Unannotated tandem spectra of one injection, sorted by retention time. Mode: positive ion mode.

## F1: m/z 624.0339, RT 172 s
msms <- data.frame(mz = c(393.9700, 477.9904, 540.0059, 558.0150, 622.0292, 624.0304),
  intensity = c(3, 6, 16, 4, 100, 3))

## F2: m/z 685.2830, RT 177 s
msms <- data.frame(mz = c(110.0668, 130.1031, 185.0939, 308.1596, 402.8545, 404.6901, 416.2947, 417.8677, 429.4852, 504.3439, 505.6856, 528.1843, 539.9931, 552.0385, 580.2178, 622.0269, 623.0331, 624.7960, 631.1849, 634.4993, 658.6994, 680.2712),
  intensity = c(11, 7, 8, 7, 7, 7, 7, 7, 7, 7, 7, 7, 7, 7, 8, 100, 19, 7, 8, 7, 7, 7))

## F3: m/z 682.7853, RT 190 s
msms <- data.frame(mz = c(129.1008, 185.0949, 208.0858, 213.0840, 260.1291, 302.9842, 426.9486, 482.2092, 482.4714, 491.1527, 491.4483, 528.1919, 540.0096, 555.6923, 583.2461, 593.5870, 622.0240, 623.0179, 623.0641, 653.3064, 653.6320, 661.4197),
  intensity = c(13, 24, 8, 10, 8, 8, 8, 8, 8, 10, 8, 9, 10, 9, 9, 8, 100, 10, 17, 8, 8, 8))

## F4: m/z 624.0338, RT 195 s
msms <- data.frame(mz = c(393.9679, 455.9868, 477.9872, 540.0057, 558.0157, 622.0287),
  intensity = c(3, 4, 6, 13, 4, 100))

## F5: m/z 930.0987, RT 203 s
msms <- data.frame(mz = c(159.1113, 185.0916, 187.1056, 205.1183, 213.0859, 258.1453, 326.1680, 339.2007, 454.2321, 485.1799, 568.2754, 726.3352, 825.4124, 826.4188, 829.0358, 830.3498, 835.3818, 843.8848, 844.3969, 879.8830, 890.7251, 930.0913),
  intensity = c(24, 27, 34, 100, 54, 17, 32, 13, 16, 22, 13, 23, 18, 18, 21, 14, 13, 20, 14, 14, 14, 16))

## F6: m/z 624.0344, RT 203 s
msms <- data.frame(mz = c(477.9891, 540.0063, 558.0154, 622.0290, 624.0311),
  intensity = c(5, 11, 5, 100, 3))

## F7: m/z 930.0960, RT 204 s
msms <- data.frame(mz = c(118.0875, 159.1089, 185.0926, 187.1075, 205.1177, 206.1192, 213.0859, 242.1464, 308.1581, 328.1548, 454.2259, 501.2471, 600.2293, 726.3483, 829.3805, 843.8864, 853.0328, 853.3990, 862.3797, 862.7385, 891.0828, 891.3952),
  intensity = c(24, 44, 69, 36, 82, 23, 100, 29, 23, 23, 41, 25, 31, 39, 27, 28, 26, 24, 36, 25, 26, 30))

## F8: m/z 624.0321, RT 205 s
msms <- data.frame(mz = c(393.9699, 475.9940, 477.9897, 540.0062, 558.0159, 622.0290),
  intensity = c(3, 4, 5, 12, 4, 100))

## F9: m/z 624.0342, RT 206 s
msms <- data.frame(mz = c(393.9687, 455.9892, 475.9929, 477.9872, 540.0046, 558.0132, 622.0295),
  intensity = c(3, 3, 3, 6, 14, 4, 100))

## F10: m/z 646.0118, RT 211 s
msms <- data.frame(mz = c(104.0050, 129.1074, 150.0655, 154.0762, 271.1440, 283.9350, 297.9437, 301.0642, 354.1693, 364.1261, 425.9495, 435.2748, 443.4973, 458.2369, 461.8782, 469.3075, 487.9992, 500.0844, 585.7717, 599.3218, 639.6230, 644.0027),
  intensity = c(12, 15, 12, 13, 12, 12, 13, 12, 13, 14, 13, 12, 14, 16, 14, 13, 14, 12, 14, 20, 12, 100))

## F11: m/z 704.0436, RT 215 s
msms <- data.frame(mz = c(159.1125, 171.0746, 185.0906, 187.1064, 188.1054, 196.0657, 198.0908, 205.1170, 213.0872, 214.0896, 226.0857, 242.1510, 304.1848, 308.1579, 326.1657, 455.2088, 460.1777, 476.2489, 584.2268, 602.0257, 643.9996, 682.2432),
  intensity = c(41, 42, 84, 31, 20, 18, 31, 73, 100, 17, 18, 18, 20, 17, 40, 21, 18, 19, 18, 24, 36, 16))

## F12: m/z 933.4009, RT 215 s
msms <- data.frame(mz = c(118.0843, 159.1118, 185.0939, 187.1082, 205.1173, 213.0862, 230.1524, 244.0876, 304.1849, 326.1685, 413.1642, 454.2284, 528.1897, 545.2313, 656.2464, 727.2860, 829.3595, 829.6791, 862.3569, 879.8796, 880.3792, 933.3994),
  intensity = c(15, 25, 19, 24, 100, 67, 16, 23, 26, 16, 30, 30, 29, 28, 29, 17, 21, 19, 18, 19, 21, 15))

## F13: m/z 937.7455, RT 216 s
msms <- data.frame(mz = c(132.1006, 159.1127, 173.1290, 185.0924, 187.1076, 205.1171, 206.1191, 213.0859, 214.0876, 219.1342, 284.1199, 298.1760, 318.2018, 326.1690, 373.1367, 454.2314, 528.1899, 545.2215, 656.2498, 884.3824, 884.8773, 937.7512),
  intensity = c(42, 30, 30, 36, 23, 72, 33, 40, 25, 100, 28, 24, 23, 46, 30, 46, 23, 30, 36, 23, 25, 35))

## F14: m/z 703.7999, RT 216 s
msms <- data.frame(mz = c(101.0692, 118.0842, 131.1169, 159.1093, 171.0801, 183.1452, 185.0910, 187.1081, 193.1361, 195.0779, 196.0606, 205.1179, 213.0857, 219.1295, 241.0775, 242.1504, 243.1054, 244.0943, 271.1146, 326.1663, 454.2292, 644.0081),
  intensity = c(23, 22, 26, 51, 23, 34, 70, 23, 30, 24, 37, 100, 89, 24, 31, 24, 27, 22, 27, 28, 24, 23))

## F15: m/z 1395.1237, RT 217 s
msms <- data.frame(mz = c(211.1369, 375.2426, 426.2403, 454.2372, 528.1909, 544.2340, 657.2577, 669.3171, 826.3473, 841.2505, 913.3483, 943.4362, 1030.4592, 1031.4530, 1033.4961, 1144.5380, 1284.0690, 1293.0891, 1293.5251, 1294.0631, 1386.0714, 1395.1212),
  intensity = c(16, 18, 20, 20, 27, 14, 15, 16, 20, 14, 17, 15, 31, 15, 14, 15, 17, 14, 14, 18, 14, 100))

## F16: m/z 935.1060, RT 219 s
msms <- data.frame(mz = c(171.1150, 183.1463, 185.0906, 187.1074, 205.1193, 213.0866, 216.0956, 219.1345, 220.1334, 244.0925, 308.1643, 326.1726, 327.1763, 413.1728, 454.2251, 455.2277, 523.2499, 829.3650, 830.0305, 843.8771, 871.3959, 879.8793),
  intensity = c(17, 27, 20, 34, 21, 37, 19, 100, 40, 26, 15, 25, 17, 26, 20, 17, 17, 17, 21, 17, 15, 16))

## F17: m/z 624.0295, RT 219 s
msms <- data.frame(mz = c(393.9709, 413.9766, 477.9878, 540.0035, 558.0122, 622.0283, 624.0281),
  intensity = c(4, 3, 6, 15, 4, 100, 3))

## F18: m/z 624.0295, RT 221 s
msms <- data.frame(mz = c(413.9764, 475.9931, 477.9897, 540.0048, 558.0170, 622.0285),
  intensity = c(3, 3, 5, 14, 5, 100))

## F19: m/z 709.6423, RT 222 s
msms <- data.frame(mz = c(101.0684, 102.0529, 106.0486, 129.1021, 183.1482, 195.1121, 208.1059, 213.0850, 215.1383, 216.1355, 217.0818, 226.1172, 240.0982, 240.1313, 313.1889, 368.1805, 373.1700, 442.2253, 585.2497, 586.2525, 655.5426, 655.7468),
  intensity = c(11, 12, 26, 100, 14, 11, 10, 18, 12, 11, 15, 26, 11, 20, 13, 13, 10, 11, 12, 11, 12, 11))

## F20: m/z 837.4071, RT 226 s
msms <- data.frame(mz = c(129.1013, 184.1100, 187.0681, 213.0876, 219.0762, 240.1320, 244.1343, 308.1684, 313.1834, 325.1886, 368.2266, 460.2288, 481.2391, 546.2182, 619.3046, 622.0400, 630.3253, 709.3789, 767.3356, 774.3920, 803.3971, 820.4095),
  intensity = c(100, 18, 18, 35, 20, 19, 30, 18, 25, 23, 21, 18, 18, 17, 18, 22, 18, 30, 17, 20, 20, 21))

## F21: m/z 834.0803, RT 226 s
msms <- data.frame(mz = c(102.0539, 129.1015, 171.1066, 185.0879, 203.1006, 213.0819, 215.1369, 219.0897, 226.1167, 240.1337, 244.1320, 245.1384, 247.0676, 313.1859, 337.1477, 368.1521, 391.1851, 571.2996, 622.0026, 716.2828, 787.7075, 805.8851),
  intensity = c(29, 100, 15, 15, 13, 17, 15, 13, 22, 19, 17, 13, 15, 15, 22, 13, 14, 17, 14, 15, 13, 21))

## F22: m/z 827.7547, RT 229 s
msms <- data.frame(mz = c(102.0531, 129.1015, 130.1039, 159.0766, 183.1469, 185.0912, 187.0715, 213.0876, 226.1176, 240.1328, 244.1294, 308.1541, 318.1128, 344.1263, 355.1606, 368.1922, 544.2052, 585.2548, 619.3060, 625.2974, 628.3688, 774.4163),
  intensity = c(13, 100, 10, 14, 14, 11, 14, 16, 29, 19, 30, 10, 10, 10, 16, 10, 13, 10, 14, 9, 9, 10))

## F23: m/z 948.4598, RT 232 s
msms <- data.frame(mz = c(129.1008, 133.0600, 227.0663, 228.0651, 245.0758, 258.1100, 286.1054, 288.1222, 301.1458, 316.1128, 317.1155, 359.1573, 369.1424, 370.1365, 387.1493, 388.1580, 486.2211, 487.2097, 622.0251, 700.3329, 702.3083, 853.9340),
  intensity = c(11, 11, 27, 6, 25, 12, 13, 19, 20, 100, 19, 7, 7, 7, 43, 13, 13, 7, 7, 13, 7, 7))

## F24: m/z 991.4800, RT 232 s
msms <- data.frame(mz = c(129.1019, 190.0794, 226.1153, 227.0635, 244.1307, 245.0777, 258.1062, 286.1089, 288.1177, 316.1166, 344.1166, 355.1755, 370.1250, 387.1424, 486.2214, 544.1969, 622.0305, 739.9802, 817.3401, 945.1487, 945.5032, 968.0264),
  intensity = c(100, 22, 34, 22, 28, 21, 24, 21, 35, 98, 25, 20, 24, 53, 23, 34, 23, 23, 21, 23, 35, 24))

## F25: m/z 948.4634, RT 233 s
msms <- data.frame(mz = c(112.0420, 129.1008, 132.1010, 133.0579, 143.1146, 187.0693, 217.0848, 227.0637, 245.0759, 286.1028, 288.1175, 301.1493, 316.1119, 317.1135, 369.1393, 387.1520, 388.1490, 486.2142, 487.2365, 943.4307, 946.4416, 948.4753),
  intensity = c(9, 16, 12, 16, 9, 11, 9, 58, 33, 15, 39, 23, 100, 23, 18, 80, 23, 23, 10, 10, 10, 16))

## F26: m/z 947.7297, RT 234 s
msms <- data.frame(mz = c(129.1021, 130.0464, 133.0569, 187.0692, 217.0834, 219.1364, 227.0639, 245.0732, 286.1046, 288.1150, 301.1480, 316.1143, 317.1161, 318.1161, 369.1370, 386.2426, 387.1500, 388.1519, 389.1615, 486.2199, 700.3511, 943.4194),
  intensity = c(15, 8, 12, 18, 18, 9, 37, 30, 14, 23, 21, 100, 18, 10, 11, 10, 59, 14, 9, 21, 10, 10))

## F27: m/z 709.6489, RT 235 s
msms <- data.frame(mz = c(106.0487, 129.1015, 183.1483, 185.0887, 187.1415, 198.1198, 213.0848, 215.1353, 226.1190, 227.0617, 240.1362, 244.1280, 247.0722, 252.1334, 257.1963, 258.1086, 344.1260, 372.1856, 424.2215, 543.2659, 544.2057, 585.2449),
  intensity = c(16, 100, 14, 25, 14, 11, 31, 13, 28, 12, 28, 25, 12, 14, 12, 15, 15, 15, 16, 15, 13, 21))

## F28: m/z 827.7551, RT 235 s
msms <- data.frame(mz = c(102.0545, 129.1021, 187.0677, 200.0997, 201.0889, 211.1418, 213.0854, 215.1382, 216.1295, 226.1171, 227.1159, 231.0998, 240.1322, 244.1273, 257.1213, 258.1388, 313.1864, 442.2270, 769.6368, 774.1426, 790.9287, 823.3854),
  intensity = c(15, 100, 13, 13, 12, 18, 10, 13, 11, 19, 11, 11, 20, 35, 14, 13, 13, 12, 11, 11, 11, 10))

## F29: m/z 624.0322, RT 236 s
msms <- data.frame(mz = c(393.9679, 475.9921, 477.9891, 540.0057, 558.0150, 622.0295, 624.0289),
  intensity = c(4, 3, 7, 13, 6, 100, 3))

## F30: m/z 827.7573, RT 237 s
msms <- data.frame(mz = c(129.1018, 170.1284, 211.1432, 213.0886, 216.1357, 217.0825, 226.1192, 240.1327, 244.1310, 258.1156, 266.1484, 274.1034, 324.1514, 344.1238, 356.1682, 387.1439, 404.1782, 424.2240, 606.3330, 640.2883, 713.8711, 813.4209),
  intensity = c(100, 11, 11, 14, 18, 17, 38, 20, 16, 15, 13, 11, 11, 14, 18, 12, 11, 14, 12, 11, 12, 11))

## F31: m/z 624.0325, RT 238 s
msms <- data.frame(mz = c(393.9699, 477.9890, 540.0056, 558.0172, 622.0291),
  intensity = c(3, 5, 14, 5, 100))

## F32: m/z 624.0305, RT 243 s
msms <- data.frame(mz = c(393.9693, 475.9938, 477.9889, 540.0045, 558.0150, 622.0291),
  intensity = c(3, 3, 5, 11, 4, 100))

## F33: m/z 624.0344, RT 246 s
msms <- data.frame(mz = c(393.9692, 477.9886, 540.0070, 558.0145, 622.0290),
  intensity = c(3, 5, 13, 5, 100))

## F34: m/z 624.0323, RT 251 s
msms <- data.frame(mz = c(393.9695, 455.9882, 475.9919, 477.9885, 540.0043, 558.0167, 622.0288, 624.0333),
  intensity = c(5, 4, 4, 6, 14, 4, 100, 3))

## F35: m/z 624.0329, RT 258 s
msms <- data.frame(mz = c(477.9870, 540.0047, 558.0146, 622.0286),
  intensity = c(5, 12, 4, 100))

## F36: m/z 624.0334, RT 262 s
msms <- data.frame(mz = c(393.9705, 413.9762, 475.9932, 477.9883, 540.0055, 558.0161, 622.0292),
  intensity = c(5, 4, 4, 7, 15, 5, 100))

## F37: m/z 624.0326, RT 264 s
msms <- data.frame(mz = c(393.9715, 413.9774, 455.9839, 475.9942, 477.9889, 540.0057, 558.0164, 622.0302),
  intensity = c(3, 3, 3, 4, 6, 12, 5, 100))

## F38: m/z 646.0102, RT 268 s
msms <- data.frame(mz = c(173.1276, 286.9578, 295.6740, 303.9791, 312.3394, 315.9871, 319.9403, 332.8189, 359.8969, 430.9178, 434.0220, 437.1788, 492.0174, 495.2985, 516.6922, 549.1900, 550.6134, 597.9442, 631.6353, 637.6669, 644.0095, 644.1413),
  intensity = c(13, 14, 15, 13, 13, 17, 14, 13, 14, 14, 13, 14, 19, 14, 14, 15, 13, 14, 13, 13, 100, 13))

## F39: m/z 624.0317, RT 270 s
msms <- data.frame(mz = c(393.9708, 475.9932, 477.9880, 540.0059, 558.0156, 622.0285, 624.0344),
  intensity = c(4, 3, 6, 16, 5, 100, 3))

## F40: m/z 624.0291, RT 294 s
msms <- data.frame(mz = c(393.9688, 475.9912, 477.9883, 540.0053, 558.0159, 622.0286),
  intensity = c(3, 4, 5, 11, 5, 100))

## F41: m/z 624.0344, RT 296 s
msms <- data.frame(mz = c(393.9682, 477.9885, 540.0058, 558.0139, 622.0287),
  intensity = c(3, 4, 14, 7, 100))

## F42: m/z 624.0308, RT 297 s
msms <- data.frame(mz = c(393.9690, 455.9849, 477.9866, 540.0037, 558.0184, 622.0286),
  intensity = c(3, 4, 6, 15, 4, 100))

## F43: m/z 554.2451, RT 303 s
msms <- data.frame(mz = c(206.1239, 283.9015, 284.1262, 300.8988, 343.0887, 345.3966, 359.2517, 360.1802, 373.3099, 384.8922, 393.8697, 395.2454, 397.8730, 415.0697, 422.9854, 446.1674, 489.0202, 500.2100, 506.2253, 518.2349, 536.2380, 554.2398),
  intensity = c(9, 9, 10, 9, 9, 10, 10, 10, 11, 9, 10, 9, 9, 9, 9, 9, 12, 15, 9, 14, 31, 100))

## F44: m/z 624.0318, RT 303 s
msms <- data.frame(mz = c(415.9712, 477.9889, 540.0046, 558.0175, 622.0279, 624.0325),
  intensity = c(3, 6, 14, 4, 100, 3))

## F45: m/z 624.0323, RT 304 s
msms <- data.frame(mz = c(455.9865, 475.9934, 477.9888, 540.0063, 558.0146, 622.0287, 624.0336),
  intensity = c(3, 3, 5, 16, 5, 100, 3))

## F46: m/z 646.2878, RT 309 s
msms <- data.frame(mz = c(337.1790, 353.1478, 392.0941, 396.1875, 404.3020, 408.9655, 422.0730, 447.4419, 447.7451, 452.4276, 470.2611, 474.0927, 500.2050, 536.2248, 537.2399, 540.6464, 551.7115, 554.2401, 555.2448, 556.2474, 560.2668, 644.0070),
  intensity = c(12, 12, 11, 11, 10, 17, 11, 11, 11, 12, 11, 11, 14, 12, 11, 14, 11, 100, 32, 11, 32, 43))

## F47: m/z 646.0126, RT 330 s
msms <- data.frame(mz = c(129.1017, 136.0539, 199.1077, 256.0492, 259.9909, 284.0086, 369.8914, 393.2022, 394.8654, 397.9522, 423.4232, 430.4634, 460.9635, 466.8361, 484.0024, 510.9626, 512.0024, 517.9731, 518.9474, 529.8077, 533.9064, 644.0168),
  intensity = c(19, 13, 13, 13, 15, 14, 14, 14, 15, 14, 15, 14, 13, 16, 14, 13, 13, 14, 15, 13, 15, 100))

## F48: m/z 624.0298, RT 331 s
msms <- data.frame(mz = c(475.9940, 477.9888, 540.0045, 558.0184, 622.0288, 624.0321),
  intensity = c(4, 6, 15, 5, 100, 4))

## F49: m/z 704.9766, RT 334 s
msms <- data.frame(mz = c(102.0522, 104.0522, 110.0687, 129.1012, 130.1013, 136.0743, 187.1424, 195.1148, 226.1182, 239.1453, 260.1058, 316.1461, 361.6852, 373.1906, 376.2457, 385.7721, 453.8125, 455.1749, 560.3182, 604.8809, 645.0067, 669.9022),
  intensity = c(20, 31, 26, 100, 23, 54, 50, 31, 24, 33, 27, 20, 21, 24, 20, 21, 22, 22, 19, 22, 20, 25))

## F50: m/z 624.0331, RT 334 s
msms <- data.frame(mz = c(393.9685, 477.9887, 540.0053, 558.0140, 622.0291, 624.0363),
  intensity = c(4, 5, 10, 5, 100, 3))

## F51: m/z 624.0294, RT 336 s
msms <- data.frame(mz = c(331.9556, 393.9693, 455.9861, 475.9915, 477.9909, 540.0050, 558.0177, 622.0291, 624.0358),
  intensity = c(3, 4, 3, 4, 5, 14, 6, 100, 4))

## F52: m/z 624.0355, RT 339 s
msms <- data.frame(mz = c(393.9694, 455.9886, 475.9923, 477.9881, 540.0060, 558.0150, 622.0286, 624.0367),
  intensity = c(3, 3, 3, 7, 12, 4, 100, 4))

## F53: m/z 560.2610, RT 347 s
msms <- data.frame(mz = c(150.0564, 165.1252, 216.9783, 294.2352, 311.9492, 319.9583, 323.8755, 406.8433, 414.1313, 424.0204, 424.9442, 425.0304, 433.0856, 443.0327, 450.7487, 451.9834, 506.2292, 524.2366, 554.2561, 557.2607, 558.2416, 560.2594),
  intensity = c(10, 10, 10, 9, 9, 10, 10, 11, 10, 10, 10, 11, 10, 11, 11, 10, 21, 20, 13, 11, 25, 100))

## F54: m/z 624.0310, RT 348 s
msms <- data.frame(mz = c(393.9705, 477.9899, 540.0061, 558.0173, 622.0291),
  intensity = c(3, 5, 15, 7, 100))

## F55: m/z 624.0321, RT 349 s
msms <- data.frame(mz = c(455.9893, 477.9901, 540.0050, 558.0140, 622.0293, 624.0276),
  intensity = c(3, 6, 13, 4, 100, 3))

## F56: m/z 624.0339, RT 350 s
msms <- data.frame(mz = c(331.9538, 393.9708, 475.9924, 477.9890, 540.0052, 558.0143, 622.0280),
  intensity = c(3, 5, 3, 5, 15, 4, 100))

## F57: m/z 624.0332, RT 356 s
msms <- data.frame(mz = c(477.9886, 540.0045, 558.0153, 622.0294),
  intensity = c(4, 12, 4, 100))

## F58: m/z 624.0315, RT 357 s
msms <- data.frame(mz = c(455.9911, 475.9950, 477.9912, 540.0061, 558.0160, 622.0300),
  intensity = c(3, 4, 5, 15, 5, 100))

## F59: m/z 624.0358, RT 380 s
msms <- data.frame(mz = c(475.9905, 477.9853, 540.0062, 558.0146, 622.0294),
  intensity = c(4, 5, 12, 5, 100))

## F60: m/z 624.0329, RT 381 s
msms <- data.frame(mz = c(455.9881, 475.9934, 477.9899, 540.0045, 558.0156, 622.0289, 624.0348),
  intensity = c(3, 4, 5, 11, 5, 100, 4))

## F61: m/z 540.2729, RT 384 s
msms <- data.frame(mz = c(111.8758, 130.0488, 144.0152, 148.0033, 179.0490, 233.1881, 234.1881, 292.9937, 298.9100, 301.9560, 308.0901, 350.0913, 371.0292, 383.8502, 384.0374, 432.4520, 455.9523, 499.3596, 499.9112, 503.2394, 520.2575, 538.2401),
  intensity = c(15, 19, 13, 17, 48, 100, 34, 14, 15, 12, 22, 14, 13, 15, 16, 20, 13, 14, 13, 15, 14, 23))

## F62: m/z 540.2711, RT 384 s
msms <- data.frame(mz = c(116.0162, 144.0159, 233.1881, 285.9572, 287.9025, 291.3572, 293.9892, 308.0915, 310.1833, 325.7835, 333.0766, 342.0202, 371.0315, 397.0514, 405.4872, 429.4482, 440.9109, 449.0302, 472.9452, 483.3895, 484.2361, 538.2477),
  intensity = c(11, 10, 100, 10, 11, 11, 11, 19, 10, 12, 10, 12, 10, 10, 11, 10, 10, 12, 11, 10, 13, 18))

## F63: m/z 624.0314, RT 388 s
msms <- data.frame(mz = c(393.9716, 455.9856, 477.9886, 540.0065, 558.0142, 622.0283),
  intensity = c(4, 3, 4, 14, 4, 100))

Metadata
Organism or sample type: Mus musculus
MS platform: maXis
Preparation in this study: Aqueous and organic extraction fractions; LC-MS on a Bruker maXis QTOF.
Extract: aqueous
Study: Mouse dataset
Tags: Mouse
Repository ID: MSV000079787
